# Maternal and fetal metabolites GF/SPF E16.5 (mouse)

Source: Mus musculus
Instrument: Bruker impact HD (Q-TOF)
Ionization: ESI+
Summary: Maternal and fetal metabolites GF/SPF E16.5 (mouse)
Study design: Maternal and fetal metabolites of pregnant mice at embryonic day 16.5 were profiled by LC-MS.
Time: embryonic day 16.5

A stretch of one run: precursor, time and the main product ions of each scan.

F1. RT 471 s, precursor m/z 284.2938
102.0896 14
103.0551 9
116.9620 8
123.0140 7
125.0632 17
139.1119 8
141.0256 8
143.1144 12
179.0205 7
230.8784 7
259.9065 14
268.1912 7
279.9182 26
284.2916 100

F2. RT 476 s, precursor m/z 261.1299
80.9516 15
129.0694 8
151.0950 14
189.9084 13
192.1193 12
220.8637 13
237.8777 9
245.1039 5
261.1315 100

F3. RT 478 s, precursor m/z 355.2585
75.0263 9
77.0028 12
131.0887 9
156.0418 9
177.1243 11
285.0060 9
312.7632 9
321.0940 10
331.3003 46
332.3228 12
332.9434 8
353.1126 9
353.2804 22
355.2575 100

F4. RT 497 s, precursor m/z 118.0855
84.1003 7
106.0232 14
118.0841 100

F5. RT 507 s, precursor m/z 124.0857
84.0823 8
115.9631 8
116.9711 9
124.0871 100

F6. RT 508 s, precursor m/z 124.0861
83.0616 7
116.9693 11
124.0846 100

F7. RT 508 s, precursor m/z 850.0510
126.0530 9
223.9324 10
309.9734 8
320.9870 13
404.8691 9
493.9729 11
521.5188 9
543.9482 20
675.9760 12
752.4153 9
808.0024 100
808.9813 18
846.7120 9
850.0472 40

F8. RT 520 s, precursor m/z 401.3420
117.0727 11
137.0596 7
145.0944 8
159.1172 12
167.1206 6
181.0319 10
275.2331 7
321.2189 7
365.3152 8
383.3263 12
385.2108 11
399.2801 12
399.3462 7
401.3391 100

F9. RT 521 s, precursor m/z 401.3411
117.9601 8
125.1273 7
157.0959 8
182.7835 6
185.1267 6
192.0043 9
198.1367 9
338.3898 7
361.8671 8
376.8503 7
383.3415 19
384.3253 7
399.2665 22
401.3434 100

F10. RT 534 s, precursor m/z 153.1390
94.0757 21
142.9671 5
153.1362 100

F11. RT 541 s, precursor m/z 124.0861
102.9547 7
124.0867 100

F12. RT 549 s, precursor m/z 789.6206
125.0013 3
184.0721 100
185.0724 6
186.0794 2
605.4928 2
605.5468 11
606.5510 3
785.5953 4
786.5972 6
789.6177 15

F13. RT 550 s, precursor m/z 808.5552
125.0002 7
184.0728 100
374.2622 7
623.5137 14
625.5245 15
627.5231 7
649.5222 16
650.5202 10
667.5262 38
668.5420 15
805.5266 7
806.5356 10
806.5669 11
808.5629 67

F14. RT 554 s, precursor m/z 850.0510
89.0531 13
184.0758 58
263.2384 13
268.0012 12
438.2321 13
563.9664 15
665.5110 17
666.5185 13
677.0060 18
808.0029 100
809.0154 19
847.4376 13
847.5540 12
850.0494 36

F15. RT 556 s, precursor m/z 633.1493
223.0582 5
225.0589 8
285.0353 5
287.0110 6
300.0612 10
301.0628 5
327.9280 5
356.0710 6
357.0686 14
372.0528 5
372.1033 7
373.1039 17
374.1001 12
633.1521 100

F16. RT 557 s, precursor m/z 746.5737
86.0938 3
139.1097 4
146.9677 3
184.0728 100
185.0803 6
265.2509 5
448.8539 2
463.0493 3
533.0844 2
565.4157 2
603.5134 6
604.5443 6
744.5543 7
746.5626 21

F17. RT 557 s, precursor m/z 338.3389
83.0861 8
84.0893 6
111.0930 5
112.1187 6
138.0543 6
149.1284 5
183.9108 5
261.2581 6
282.2823 9
303.3046 5
310.2292 6
321.3182 8
322.3248 11
338.3417 100

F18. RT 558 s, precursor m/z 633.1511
89.0584 10
223.0681 16
299.0536 22
299.0830 11
301.0606 9
302.0687 8
315.0937 8
361.0191 11
371.1077 17
373.0985 20
374.1127 8
375.1150 11
446.1254 8
633.1533 100

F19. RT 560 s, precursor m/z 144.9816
100.1113 10
121.9648 100
131.9612 25
133.8488 6
133.9589 5
144.9801 76

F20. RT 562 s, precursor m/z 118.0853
93.9593 4
112.9509 5
118.0846 100

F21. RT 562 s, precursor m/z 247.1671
83.0603 13
124.0861 100
158.9828 7
247.1638 25

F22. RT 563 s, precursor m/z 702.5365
83.0860 4
99.1177 6
115.9669 5
124.9980 10
184.0725 100
308.2998 5
313.2717 21
314.2780 5
339.2869 24
340.2915 4
364.2650 6
561.5120 6
700.5022 4
702.5449 28

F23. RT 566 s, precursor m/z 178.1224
91.0523 8
95.0322 6
119.0500 12
133.0655 11
135.0902 8
155.9726 6
174.1178 7
178.1200 100

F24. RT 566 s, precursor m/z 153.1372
110.0715 11
134.9492 10
153.1380 100

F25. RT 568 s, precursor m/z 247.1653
80.9483 9
124.0862 100
125.0879 16
140.9588 10
148.0839 13
165.1096 14
172.1140 8
177.9879 8
189.1180 9
230.8887 8
247.1651 22

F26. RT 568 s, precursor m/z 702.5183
184.0731 100
185.0726 4
292.3029 3
313.2739 12
314.2818 3
339.2914 11
364.2573 6
365.2621 3
390.2684 4
391.2759 3
436.2788 3
561.5261 5
575.4995 3
702.5079 32

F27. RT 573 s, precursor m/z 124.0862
102.9443 2
115.9497 2
115.9627 3
124.0864 100

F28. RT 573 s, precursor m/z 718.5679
131.0357 2
184.0726 100
185.0761 4
263.2670 2
577.5245 19
578.5142 10
718.5760 36

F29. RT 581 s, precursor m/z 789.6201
124.9973 3
166.0630 2
184.0727 100
185.0762 8
186.0811 2
605.5435 8
606.5665 2
785.5677 5
786.5880 5
787.5939 2
789.6157 11

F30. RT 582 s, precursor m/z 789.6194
124.9973 3
184.0723 100
185.0754 9
186.0780 2
601.5257 2
603.5410 3
605.5482 12
606.5579 6
785.5837 6
786.5890 10
789.6163 18

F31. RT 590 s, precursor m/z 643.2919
87.0449 4
117.0902 3
190.0172 2
195.1468 3
251.1364 3
495.2226 2
497.2461 2
553.0023 2
594.9576 2
623.3306 3
640.4027 11
640.9124 6
641.4155 5
643.2920 100

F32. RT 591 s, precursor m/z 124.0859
107.0601 7
115.9661 3
124.0868 100

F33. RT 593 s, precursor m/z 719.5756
81.0670 3
135.1164 3
140.9700 3
184.0713 100
185.0778 7
242.2639 3
292.1038 5
293.1264 4
577.5149 16
578.5168 13
617.4686 3
635.3903 3
717.5776 3
719.5751 32

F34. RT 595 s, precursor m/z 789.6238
86.0974 3
124.9973 2
184.0725 100
185.0751 9
601.5278 2
603.5298 2
605.4890 2
605.5472 11
606.5508 6
607.5526 3
785.5832 6
786.6026 3
787.6013 3
789.6234 18

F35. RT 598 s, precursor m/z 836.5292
146.9811 5
184.0734 100
185.0764 9
649.5237 6
651.5420 15
653.5187 3
653.5477 4
655.5720 8
695.5056 13
696.5051 12
832.5873 6
833.5934 10
834.6007 30
836.5252 17

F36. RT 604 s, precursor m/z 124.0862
123.0863 15
123.9671 3
124.0618 5
124.0869 100

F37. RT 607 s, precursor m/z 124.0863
83.0603 4
116.9739 5
124.0858 100

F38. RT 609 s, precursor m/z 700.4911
146.9805 35
184.0730 97
185.0752 11
313.2654 20
339.2834 19
364.2556 16
495.4413 11
496.4489 14
517.4244 11
641.4192 11
696.9724 22
698.4503 91
698.9451 59
700.4822 100

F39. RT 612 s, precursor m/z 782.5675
86.0962 4
124.9984 3
146.9805 32
184.0723 56
577.5164 14
578.5198 5
599.5007 21
600.5050 10
723.4974 22
724.4926 8
778.5424 6
779.5539 6
780.5388 4
782.5688 100

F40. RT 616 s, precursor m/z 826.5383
104.1067 18
146.9806 33
184.0726 59
305.9775 43
306.9871 13
478.3489 17
621.4834 13
643.4724 60
644.4816 23
756.5493 20
757.5604 18
767.4679 29
768.4716 29
826.5444 100

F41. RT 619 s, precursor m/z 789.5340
124.9996 3
184.0729 100
185.0737 3
337.2726 2
354.2761 4
478.3300 2
601.5222 2
605.5493 11
647.5033 25
648.5142 11
785.5735 3
786.5970 8
787.6020 3
789.5319 8

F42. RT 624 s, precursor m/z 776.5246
86.0984 15
146.9815 35
163.0139 11
184.0735 83
185.0786 10
478.3303 11
496.2367 14
577.5151 13
593.4564 21
599.5034 18
674.0496 13
717.4807 11
723.4741 10
776.5272 100

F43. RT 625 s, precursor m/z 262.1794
87.0564 19
131.0430 9
183.0979 8
246.0974 13
260.1258 15
262.1754 100

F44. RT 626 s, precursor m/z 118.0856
94.9237 9
94.9361 7
118.0869 100

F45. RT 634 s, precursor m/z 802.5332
86.0945 7
124.9959 11
146.9817 16
184.0723 86
185.0778 5
597.5039 4
619.4709 26
620.4805 15
621.4825 9
743.4628 16
744.4653 15
746.4953 7
798.6012 4
802.5400 100

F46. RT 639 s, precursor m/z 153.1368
120.0431 6
136.0846 7
153.1379 100

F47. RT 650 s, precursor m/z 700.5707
125.0008 7
184.0726 100
264.2686 16
282.2779 4
520.5065 7
521.5033 4
563.5428 4
682.5585 9
683.5734 5
698.4429 6

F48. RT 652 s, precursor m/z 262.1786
147.0796 11
178.0963 9
189.0008 12
189.0941 13
244.1646 10
262.1815 100

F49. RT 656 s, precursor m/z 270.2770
97.0892 7
100.0867 9
125.1363 10
159.0896 8
166.0820 7
171.0916 6
213.1344 6
227.2377 5
230.1429 8
268.2532 6
270.2791 100

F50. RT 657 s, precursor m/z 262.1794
121.1017 14
161.0963 10
186.0701 8
190.0171 20
196.9767 17
215.1179 12
227.1568 16
232.8618 12
237.9917 15
260.1156 14
262.1815 100

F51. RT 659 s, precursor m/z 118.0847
95.9508 4
118.0839 100

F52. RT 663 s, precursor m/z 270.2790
130.0834 7
137.0454 8
141.9823 7
153.1714 13
186.9461 12
225.1830 9
229.1449 11
235.1301 7
235.1640 12
270.2790 100

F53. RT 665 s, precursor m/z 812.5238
120.9651 6
146.9817 7
164.0064 19
184.0725 100
185.0796 10
627.5344 10
671.5007 18
672.5028 13
769.4808 11
808.5772 14
809.5947 12
810.5272 6
810.6010 41
812.5289 58

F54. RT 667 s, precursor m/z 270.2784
80.9475 5
87.0453 10
133.1027 8
200.9247 6
215.0815 6
227.0293 7
228.0730 7
231.1174 7
241.1799 6
251.2005 12
270.2787 100

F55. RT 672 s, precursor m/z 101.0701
89.0030 7
90.9020 12
101.0700 100

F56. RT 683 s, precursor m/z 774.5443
119.0852 10
164.0068 10
184.0740 14
292.3029 12
385.2744 100
386.2760 28
390.2787 28
633.5275 22
634.5214 13
728.4775 15
770.5063 21
771.5123 41
772.5127 10
774.5451 94

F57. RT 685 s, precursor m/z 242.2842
145.9855 8
176.9729 8
184.8866 8
186.1087 9
186.1924 8
233.8974 7
238.8687 9
242.2866 100

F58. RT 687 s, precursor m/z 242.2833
85.1015 13
133.9699 6
159.0613 7
184.8760 11
185.0204 8
242.2863 100

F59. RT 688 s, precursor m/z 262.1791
115.9649 11
119.0874 11
123.1167 14
145.0609 9
148.0453 9
184.1174 5
189.1000 18
194.0136 7
203.0963 8
221.1575 12
235.8964 5
256.8826 8
262.1827 100

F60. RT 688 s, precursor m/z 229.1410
82.9453 10
119.9717 7
130.0816 16
169.9837 10
170.1247 4
181.9691 10
189.9213 8
191.0977 8
229.1433 100

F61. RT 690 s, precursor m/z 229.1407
83.0857 14
109.1002 14
119.9755 9
135.0567 13
144.9869 13
148.0840 13
173.0916 15
186.9808 6
189.1116 18
190.8972 15
193.1512 8
204.9810 13
212.1255 11
229.1410 100

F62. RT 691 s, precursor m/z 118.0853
76.9315 6
118.0868 100

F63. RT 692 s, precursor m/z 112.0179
79.9965 23
88.0048 35
89.0041 44
97.0098 100
98.0046 53
100.0151 40
106.0116 37
107.0116 16
108.1406 8
109.0158 16
110.0150 38

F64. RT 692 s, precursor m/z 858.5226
146.9776 9
184.0715 38
207.9962 66
651.5302 11
671.5078 21
672.5098 10
673.5245 40
677.5562 9
795.4969 13
854.5682 44
855.5693 47
856.4901 11
856.5811 16
858.5308 100

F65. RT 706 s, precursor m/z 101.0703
101.0708 100

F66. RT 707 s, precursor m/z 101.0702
97.0119 7
101.0693 100

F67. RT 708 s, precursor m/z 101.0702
100.1123 10
100.9782 11
101.0702 100

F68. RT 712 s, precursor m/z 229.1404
119.9747 9
129.0647 8
145.9560 4
161.0189 6
163.9659 12
169.0986 9
171.0470 16
173.0871 7
186.9845 9
229.1421 100

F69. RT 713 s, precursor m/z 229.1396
107.0495 16
134.9653 9
145.9494 7
147.0910 10
150.0655 14
163.9619 6
164.1065 8
183.1258 10
186.9797 10
187.9835 7
189.1356 7
190.0986 13
227.1260 8
229.1398 100

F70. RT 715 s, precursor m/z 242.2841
111.0812 11
151.0477 9
161.9685 7
173.0657 4
179.9830 14
202.9943 10
242.2850 100

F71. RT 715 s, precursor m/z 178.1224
119.0513 10
137.0368 6
139.9848 7
153.9375 5
178.1236 100

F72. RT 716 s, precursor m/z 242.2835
156.9941 13
158.9630 6
182.0883 9
233.9003 6
242.2850 100

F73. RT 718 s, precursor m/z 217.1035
80.9478 14
119.0622 8
125.0608 9
133.9287 16
134.9260 6
143.0667 8
151.9384 5
171.9506 8
194.9622 9
217.1057 100

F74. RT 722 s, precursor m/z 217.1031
90.9781 8
122.0592 7
139.0721 7
151.9398 4
161.9529 7
169.9509 7
173.1069 5
217.1037 100

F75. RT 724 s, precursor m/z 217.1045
83.0873 8
176.1303 11
189.9927 6
217.1023 100

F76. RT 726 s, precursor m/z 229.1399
115.9622 8
118.9648 8
145.9498 11
147.9520 7
150.0656 7
154.0507 11
160.0452 7
168.0494 7
183.9668 11
186.9806 19
188.1052 7
204.9880 6
229.1397 100

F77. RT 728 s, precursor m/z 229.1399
119.9601 10
141.9808 9
149.0802 11
163.9633 7
172.0745 6
181.9745 7
186.9751 11
188.1226 10
211.1217 16
229.1384 100

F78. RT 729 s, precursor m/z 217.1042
133.9342 12
133.9727 8
135.0669 7
135.9208 9
147.9885 8
151.9420 5
175.9467 11
177.0946 8
217.1043 100

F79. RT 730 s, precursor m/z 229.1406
119.9714 5
141.9841 7
148.0869 8
163.9634 9
169.9798 7
173.0748 10
181.9789 8
189.1304 12
211.1240 18
211.1526 9
229.1395 100

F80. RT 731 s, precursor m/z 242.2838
80.9455 11
85.1013 10
127.1533 15
183.0967 9
226.1823 4
242.2848 100

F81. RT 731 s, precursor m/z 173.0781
102.0917 8
130.1187 10
133.9351 5
173.0771 100

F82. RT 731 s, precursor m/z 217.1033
133.0499 7
163.0194 10
163.1285 7
172.0726 6
176.9526 11
215.1163 7
215.2610 6
217.1036 100

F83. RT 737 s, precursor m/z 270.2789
110.0764 11
123.0389 17
170.0705 14
186.1055 11
187.1078 10
188.9013 13
227.2621 12
255.1251 14
255.2359 12
268.2635 20
270.2756 100

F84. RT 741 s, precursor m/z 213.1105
97.0893 11
129.0462 7
130.0862 100
153.1336 8
170.1885 10
172.9553 5
195.0890 11
213.1098 69

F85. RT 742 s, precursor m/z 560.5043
101.0736 1
171.0536 1
225.1417 1
238.1286 1
310.3116 1
478.8097 1
503.3412 1
515.3132 1
542.2240 1
546.2491 1
557.2699 1
557.3951 1
557.5066 1
560.5037 100

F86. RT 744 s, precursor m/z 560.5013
95.9660 1
97.0939 1
117.0656 1
141.0901 1
165.9435 1
184.8864 1
190.0193 1
312.2863 1
477.0226 2
534.3419 1
536.8606 1
557.3922 1
557.4974 3
560.5038 100

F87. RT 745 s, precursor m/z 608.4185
175.0735 3
183.9805 3
206.0855 5
237.1190 4
246.9025 3
309.3392 3
327.3343 3
402.2744 4
585.5349 4
587.4529 3
604.8346 4
605.4229 5
606.5611 4
608.4182 100

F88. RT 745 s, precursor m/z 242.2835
98.1029 12
132.9662 9
143.0415 11
154.1167 9
172.0847 9
179.9799 6
198.2166 8
199.2133 11
220.9844 9
242.2812 100

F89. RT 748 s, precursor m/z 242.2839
151.9839 8
159.9656 9
183.1348 6
184.8825 9
185.8856 8
192.8629 8
199.2239 13
215.0934 13
242.2852 100

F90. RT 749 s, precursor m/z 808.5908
86.0961 5
124.9993 3
146.9801 5
184.0733 100
185.0767 8
621.4795 4
623.4997 13
624.5054 8
627.5387 4
754.5251 7
804.5649 6
805.5500 15
806.5782 6
808.5875 51

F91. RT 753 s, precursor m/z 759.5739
125.0000 4
146.9839 2
184.0727 100
185.0758 6
550.4909 2
697.4720 2
755.5483 3
756.5092 4
756.5457 7
759.5717 11
